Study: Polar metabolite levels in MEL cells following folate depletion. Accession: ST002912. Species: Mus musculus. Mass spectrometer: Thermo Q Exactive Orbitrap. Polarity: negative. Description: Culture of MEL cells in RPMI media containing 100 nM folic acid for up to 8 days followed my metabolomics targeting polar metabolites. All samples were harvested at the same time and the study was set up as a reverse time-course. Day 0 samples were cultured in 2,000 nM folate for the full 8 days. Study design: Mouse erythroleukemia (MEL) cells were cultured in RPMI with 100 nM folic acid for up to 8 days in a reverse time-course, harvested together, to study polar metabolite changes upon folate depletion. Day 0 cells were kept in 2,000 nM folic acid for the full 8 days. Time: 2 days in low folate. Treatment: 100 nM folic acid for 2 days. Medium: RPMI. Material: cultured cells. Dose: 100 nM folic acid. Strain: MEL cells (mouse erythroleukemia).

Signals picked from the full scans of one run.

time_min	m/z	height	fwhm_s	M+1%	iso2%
13.03	78.959	2.8e5	5	-	-
13.03	121.030	2.1e5	80	-	-
13.03	370.022	6.5e4	17	-	-
13.03	191.032	5.9e4	29	-	-
13.03	191.108	5.6e4	24	-	-
13.03	565.951	5.6e4	17	-	-
13.03	374.968	4.4e4	9	-	-
13.03	169.088	3.3e4	114	-	-
13.03	173.082	3.2e4	53	-	-
13.06	540.958	7.6e4	14	-	-
13.06	260.489	4.8e4	15	-	-
13.06	125.025	4.4e4	50	-	-
13.06	90.028	3.6e4	300	-	-
13.06	581.953	3.3e4	18	-	-
13.08	559.933	4.4e5	17	13	-
13.08	362.052	3.0e5	17	10	-
13.08	543.970	2.1e5	15	-	-
13.08	581.915	1.5e5	17	-	-
13.08	176.936	1.1e5	86	-	-
13.08	279.462	9.9e4	15	-	-
13.08	272.472	8.1e4	18	-	-
13.08	551.948	7.5e4	11	-	-
13.08	295.998	6.4e4	31	-	-
13.08	532.969	6.2e4	14	43	-
13.08	562.940	5.0e4	9	-	-
13.08	565.935	3.8e4	13	-	-
13.10	84.009	4.3e5	10	-	-
13.10	220.505	1.9e5	15	-	-
13.10	289.011	9.3e4	10	-	-
13.10	601.012	5.6e4	16	-	-
13.10	440.073	5.3e4	14	-	-
13.10	574.909	4.5e4	20	-	-
13.10	376.101	4.3e4	16	-	-
13.10	191.006	3.6e4	20	-	-
13.10	129.039	3.4e4	249	-	-
13.13	136.965	4.2e4	7	-	-
13.13	207.013	3.7e4	58	-	-
13.13	94.978	3.5e4	45	-	-
13.13	190.932	3.3e4	27	-	-
13.13	233.155	3.1e4	144	-	-
13.13	625.961	2.9e4	15	-	-
13.15	244.047	1.2e5	13	-	-
13.15	385.064	4.8e4	48	-	-
13.15	326.189	3.6e4	258	-	-
13.15	569.482	3.0e4	9	-	-
13.15	603.897	3.0e4	13	-	-
13.15	191.092	3.0e4	24	-	-
13.18	248.024	6.3e4	13	-	-
13.18	386.931	6.1e4	15	-	-
13.18	204.035	3.6e4	16	-	-
13.18	190.951	3.0e4	21	-	-
13.18	185.112	3.0e4	60	-	-
13.20	323.063	4.1e4	16	-	-
13.20	158.994	4.0e4	28	-	-
13.20	154.088	3.1e4	19	-	-
13.23	116.983	4.9e5	26	-	-
13.23	174.018	3.3e5	105	-	-
13.23	87.009	2.3e5	9	-	-
13.23	136.965	1.6e5	7	-	-
13.23	225.526	5.7e4	13	-	-
13.23	551.045	4.6e4	13	-	-
13.23	154.976	4.0e4	24	-	-
13.23	383.048	3.3e4	39	-	-
13.23	907.147	2.9e4	7	-	-
13.25	475.050	3.6e5	15	17	-
13.25	356.977	6.1e4	52	-	-
13.25	491.015	5.1e4	12	-	-
13.25	513.034	2.9e4	9	-	-
13.28	361.043	1.7e5	15	-	-
13.28	497.974	8.3e4	16	-	-
13.28	497.032	8.1e4	13	-	-
13.28	240.872	3.4e4	28	-	-
13.28	519.014	3.2e4	15	-	-
13.30	132.031	3.0e4	106	-	-
13.33	314.909	4.2e4	12	-	-
13.35	96.978	1.6e5	6	-	-
13.35	312.997	3.7e4	13	-	-
13.38	84.009	5.3e5	16	-	-
13.43	96.978	1.7e5	19	-	-
13.43	142.999	9.2e4	16	-	-
13.43	336.900	3.7e4	220	-	-
13.43	175.017	3.2e4	19	-	-
13.45	117.020	2.7e5	45	-	-
13.45	365.038	5.1e4	24	-	-
13.48	257.926	3.0e4	105	-	-
13.55	170.998	5.3e4	192	-	-
13.55	210.973	5.0e4	64	-	-
13.55	136.864	4.6e4	36	-	-
13.58	347.027	1.5e5	21	14	-
13.58	160.950	6.4e4	290	-	-
13.58	276.933	5.7e4	237	-	-
13.58	158.945	3.8e4	61	-	-
13.58	288.951	3.6e4	73	-	-
13.60	220.937	4.1e4	64	-	-
13.60	279.471	3.1e4	16	-	-
13.63	226.997	1.1e5	70	-	-
13.63	134.865	8.7e4	36	-	-
13.63	537.980	6.6e4	16	-	-
13.65	132.868	1.6e5	36	-	-
13.65	125.901	1.1e5	57	-	-
13.65	298.915	6.4e4	55	-	-
13.65	163.025	5.3e4	124	-	-
13.65	253.003	4.4e4	46	-	-
13.68	140.979	4.7e4	63	-	-
13.70	351.058	8.1e4	33	-	-
13.70	238.021	5.9e4	51	-	-
13.70	175.033	4.3e4	18	-	-
13.70	175.017	4.2e4	10	-	-
13.70	162.961	3.5e4	55	-	-
13.70	203.835	2.9e4	27	-	-
13.73	145.099	1.6e5	21	9	-
13.73	184.969	3.4e4	54	-	-
13.73	214.833	3.2e4	37	-	-
13.73	212.835	3.1e4	34	-	-
13.75	175.033	3.7e4	43	-	-
13.75	228.994	3.5e4	68	-	-
13.80	127.004	1.4e5	21	-	-
13.82	90.972	5.5e5	28	-	-
13.82	153.113	2.4e5	19	-	-
13.82	255.020	3.0e4	36	-	-
13.85	94.993	2.7e5	33	-	-
13.85	188.940	1.1e5	55	-	-
13.85	171.067	6.8e4	337	-	-
13.85	209.010	5.3e4	15	-	-
13.85	136.965	4.1e4	28	-	-
13.87	516.969	1.0e5	18	-	-
13.87	210.932	2.9e4	46	-	-
13.90	320.897	4.5e4	52	-	-
13.95	244.907	3.0e4	52	-	-
13.97	258.922	9.1e4	312	-	-
13.97	208.935	6.4e4	196	-	-
13.97	254.920	4.1e4	68	-	-
14.00	222.916	9.1e4	54	-	-
14.00	228.933	7.8e4	49	-	-
14.02	204.914	6.1e4	57	-	-
14.02	262.908	3.9e4	54	-	-
14.07	96.978	1.5e5	19	-	-
14.10	125.900	8.6e4	19	-	-
14.12	289.021	3.2e5	18	11	-
14.20	111.009	4.3e5	23	-	-
14.20	254.016	3.6e5	113	-	-
14.20	130.088	1.9e5	15	-	-
14.20	96.978	1.7e5	9	-	-
14.22	101.025	3.4e5	10	-	-
14.22	125.900	9.7e4	15	-	-
14.22	295.035	5.8e4	34	-	-
14.22	85.013	2.9e4	19	-	-
14.27	173.096	9.2e4	19	-	-
14.27	279.070	6.0e4	31	-	-
14.27	246.008	3.0e4	13	-	-
14.27	288.968	3.0e4	18	-	-
14.29	556.976	8.4e4	16	-	-
14.29	118.051	2.9e4	133	-	-
14.29	445.195	2.8e4	18	-	-
14.32	211.061	1.1e5	25	-	-
14.32	169.099	7.9e4	49	-	-
14.32	173.115	5.7e4	22	-	-
14.32	293.064	5.5e4	29	-	-
14.32	581.262	3.5e4	18	-	-
14.32	175.017	3.5e4	19	-	-
14.32	104.036	3.3e4	77	-	-
14.32	587.276	3.1e4	19	-	-
14.34	154.948	1.7e5	81	-	-
14.34	198.955	1.6e5	348	-	-
14.34	178.060	1.2e5	26	-	-
14.34	565.295	7.4e4	18	32	-
14.34	251.095	7.3e4	20	-	-
14.34	271.082	6.0e4	22	-	-
14.34	695.445	5.1e4	13	34	-
14.34	373.068	4.1e4	19	-	-
14.34	407.145	4.1e4	23	-	-
14.34	170.083	3.2e4	50	-	-
14.37	147.030	6.0e5	89	-	-
14.37	347.217	5.4e5	15	15	-
14.37	293.177	4.5e5	484	18	-
14.37	521.329	2.6e5	15	25	-
14.37	156.078	2.4e5	19	8	-
14.37	121.030	1.9e5	136	-	-
14.37	237.125	1.8e5	356	13	-
14.37	391.181	1.2e5	22	13	-
14.37	258.083	8.7e4	25	-	-
14.37	182.110	6.5e4	22	-	-
14.37	531.337	5.5e4	15	-	-
14.37	537.980	5.1e4	15	-	-
14.37	385.163	5.0e4	18	-	-
14.37	239.141	4.9e4	333	-	-
14.37	175.033	4.4e4	28	-	-
14.37	221.155	3.7e4	65	-	-
14.37	102.020	3.5e4	131	-	-
14.37	584.326	3.5e4	9	-	-
14.37	154.063	3.1e4	31	-	-
14.37	175.062	3.1e4	120	-	-
14.37	277.145	3.0e4	62	-	-
14.37	237.078	2.9e4	67	-	-
14.39	128.036	5.1e5	34	-	-
14.39	101.025	3.6e5	67	-	-
14.39	174.102	2.9e5	20	-	-
14.39	95.980	2.6e5	52	-	-
14.39	99.009	2.3e5	213	-	-
14.39	229.063	2.0e5	26	-	-
14.39	96.978	1.8e5	37	-	-
14.39	174.955	1.1e5	44	-	-
14.39	136.041	1.0e5	312	-	-
14.39	379.208	9.7e4	18	-	-
14.39	357.226	7.0e4	16	-	-
14.39	543.311	5.4e4	15	-	-
14.39	190.036	5.3e4	32	-	-
14.39	188.021	3.6e4	29	-	-
14.39	236.101	3.2e4	15	-	-
14.39	281.152	2.9e4	67	-	-
14.42	84.009	5.1e5	19	-	-
14.42	117.020	2.9e5	23	-	-
14.42	235.080	1.8e5	34	-	-
14.42	505.979	1.3e5	12	-	-
14.42	252.486	9.9e4	13	-	-
14.42	138.094	9.5e4	20	-	-
14.42	257.087	5.8e4	26	-	-
14.42	251.016	5.4e4	37	-	-
14.42	385.175	4.3e4	15	-	-
14.42	485.028	4.0e4	22	-	-
14.42	347.071	3.9e4	23	-	-
14.42	175.017	3.5e4	18	-	-
14.42	251.053	3.4e4	34	-	-
14.44	133.015	1.6e5	61	-	-
14.44	112.988	1.3e5	80	-	-
14.44	205.095	5.9e4	26	-	-
14.44	211.098	4.2e4	114	-	-
14.44	164.985	3.9e4	26	-	-
14.44	173.180	3.8e4	20	-	-
14.44	208.987	3.4e4	37	-	-
14.44	309.173	3.2e4	171	-	-
14.44	235.122	3.2e4	82	-	-
14.44	407.050	3.0e4	25	-	-
14.46	173.958	1.4e5	61	-	-
14.46	236.006	1.3e5	37	-	-
14.46	125.901	7.9e4	31	-	-
14.46	231.064	2.9e4	31	-	-
14.49	335.028	4.8e4	40	-	-
14.49	93.035	4.3e4	359	-	-
14.51	310.903	3.1e4	40	-	-
14.54	232.925	1.7e5	82	-	-
14.54	112.936	3.7e4	110	-	-
14.56	111.009	3.5e5	6	-	-
14.56	301.052	7.8e4	40	-	-
14.56	347.027	4.5e4	15	-	-
14.66	235.954	2.9e5	273	-	-
14.66	236.954	3.4e4	60	-	-
14.69	111.009	3.3e5	72	-	-
14.69	117.020	2.5e5	16	-	-
14.69	313.932	1.3e5	215	-	-
14.69	72.970	3.5e4	241	-	-
14.69	114.937	2.9e4	24	-	-
14.74	367.054	3.4e4	42	-	-
14.76	116.929	3.4e5	19	-	-
14.81	84.009	5.4e5	15	-	-
14.81	122.968	1.5e5	33	-	-
14.81	505.991	4.9e4	69	-	-
14.81	196.904	3.5e4	80	-	-
14.86	117.020	2.5e5	18	-	-
14.88	116.929	4.4e5	10	-	-
14.93	298.915	6.9e4	191	-	-
14.93	238.890	2.9e4	45	-	-
14.96	272.884	2.2e5	98	-	-
14.96	350.862	3.9e4	54	-	-
14.98	96.970	4.2e5	5	-	-
14.98	117.929	5.4e4	246	-	-
15.01	125.900	4.7e4	9	-	-
15.03	195.907	1.4e5	96	-	-
15.06	116.929	4.3e5	24	-	-
15.06	96.978	1.5e5	65	-	-
15.06	192.912	4.6e4	68	-	-
15.06	210.932	3.2e4	81	-	-
15.08	112.938	1.2e5	12	-	-
15.08	273.884	4.2e4	92	-	-
15.16	122.968	1.6e5	35	-	-
15.23	128.036	4.3e5	57	-	-
15.26	96.970	3.9e5	29	-	-
15.26	125.900	5.4e4	15	-	-
15.33	105.020	1.5e5	20	-	-
15.36	125.901	4.4e4	11	-	-
15.41	105.020	1.6e5	125	-	-
15.44	101.025	2.9e5	63	-	-
15.44	238.893	5.6e4	21	-	-
15.49	172.918	2.9e4	212	-	-
15.54	318.859	4.7e4	17	-	-
15.56	220.937	5.0e4	184	-	-
15.56	125.900	4.4e4	9	-	-
15.64	117.020	2.3e5	14	-	-
15.64	125.900	4.8e4	12	-	-
15.69	116.929	3.7e5	33	-	-
15.76	96.970	3.6e5	8	-	-
15.76	110.025	2.4e5	24	-	-
15.76	117.020	2.2e5	9	-	-
15.76	116.960	1.3e5	122	-	-
15.76	125.901	4.8e4	12	-	-
15.79	130.088	1.7e5	23	-	-
15.94	125.900	4.1e4	23	-	-
16.04	94.993	4.2e5	35	-	-
16.06	95.981	1.9e5	57	-	-
16.09	125.900	4.0e4	27	-	-
16.16	100.986	6.0e5	6	-	-
16.16	75.009	1.3e5	66	-	-
16.16	320.897	4.7e4	212	-	-
16.19	128.036	4.2e5	17	-	-
16.19	116.929	3.2e5	11	-	-
16.19	96.978	1.3e5	18	-	-
16.19	134.865	3.1e4	62	-	-
16.21	96.970	3.5e5	27	-	-
16.24	117.020	2.2e5	27	-	-
16.29	84.009	5.2e5	62	-	-
16.42	130.088	1.9e5	56	-	-
16.49	96.970	3.5e5	18	-	-
16.49	117.020	2.1e5	29	-	-
16.57	111.009	2.8e5	42	-	-
16.57	110.025	2.5e5	41	-	-
16.59	147.030	2.3e5	44	-	-
16.59	95.980	1.8e5	42	-	-
16.59	135.030	1.7e5	65	-	-
16.59	125.901	4.1e4	18	-	-
16.62	116.929	3.6e5	11	-	-
16.62	121.030	1.7e5	23	-	-
16.64	96.978	1.2e5	29	-	-
16.74	121.030	1.6e5	60	-	-
16.79	96.970	2.9e5	30	-	-
16.79	125.900	3.4e4	23	-	-
16.84	84.009	5.7e5	14	-	-
16.92	110.025	2.4e5	21	-	-
16.94	116.929	3.8e5	23	-	-
16.94	96.970	2.9e5	5	-	-
16.94	147.030	2.2e5	119	-	-
16.94	125.901	4.2e4	41	-	-
16.97	84.009	4.9e5	9	-	-
17.02	96.978	1.2e5	20	-	-
17.04	101.025	2.7e5	39	-	-
17.04	392.865	3.6e4	151	-	-
17.15	84.009	4.2e5	8	-	-
17.15	96.978	1.1e5	6	-	-
17.20	110.025	2.4e5	14	-	-
17.22	117.020	2.1e5	36	-	-
17.27	129.020	4.8e5	98	-	-
17.30	94.993	6.0e5	62	-	-
17.32	84.009	4.3e5	15	-	-
17.32	96.978	1.1e5	18	-	-
17.32	329.926	3.6e4	160	-	-
17.42	95.980	1.8e5	65	-	-
17.45	128.036	4.4e5	69	-	-
17.47	110.025	2.6e5	24	-	-
17.47	130.088	1.9e5	74	-	-
17.47	407.904	2.9e4	119	-	-
17.55	96.970	2.8e5	9	-	-
17.60	116.929	4.6e5	42	-	-
17.60	406.904	1.2e5	180	-	-
17.60	96.978	1.1e5	12	-	-
17.60	332.898	4.6e4	165	-	-
17.62	105.020	1.5e5	14	-	-
17.67	117.020	2.0e5	29	-	-
17.70	328.926	2.1e5	202	-	-
17.72	314.887	9.6e4	196	20	-
17.72	112.936	5.0e4	199	-	-
17.75	105.020	1.5e5	9	-	-
17.77	125.901	4.0e4	33	-	-
17.80	96.970	2.7e5	24	-	-
17.80	250.949	2.1e5	198	-	-
17.80	99.009	1.4e5	17	-	-
17.82	110.025	2.6e5	24	-	-
17.90	84.009	3.9e5	33	-	-
17.93	117.020	1.9e5	6	-	-
17.95	96.978	1.1e5	17	-	-
17.98	128.036	3.9e5	11	-	-
17.98	172.971	3.2e5	199	-	-
18.00	90.972	4.1e5	42	-	-
18.03	117.020	1.9e5	9	-	-
18.05	105.020	1.4e5	14	-	-
18.08	336.870	3.6e4	134	-	-
18.13	96.970	2.8e5	17	-	-
18.18	116.929	3.9e5	9	-	-
18.18	121.030	1.6e5	53	-	-
18.18	135.030	1.5e5	59	7	-
18.20	99.009	1.4e5	6	-	-
18.23	96.978	1.1e5	12	-	-
18.25	96.970	2.8e5	38	-	-
18.25	114.952	4.8e4	226	-	-
18.25	154.973	2.9e4	97	-	-
18.28	354.880	7.3e4	146	-	-
18.28	125.900	3.3e4	20	-	-
18.30	254.920	1.2e5	151	-	-
18.30	376.862	6.7e4	68	21	-
18.35	84.009	4.3e5	23	-	-
18.35	116.929	3.8e5	18	-	-
18.45	156.909	1.8e5	33	-	-
18.48	158.909	6.4e4	35	-	-
18.53	99.009	1.3e5	11	-	-
18.53	154.960	1.0e5	177	-	-
18.53	160.911	6.1e4	33	-	-
18.53	276.902	3.8e4	69	-	-
18.53	294.913	3.7e4	50	-	-
18.55	101.025	2.7e5	20	-	-
18.55	157.910	4.1e4	30	-	-
18.58	116.960	1.2e5	75	-	-
18.63	146.966	3.5e5	38	-	-
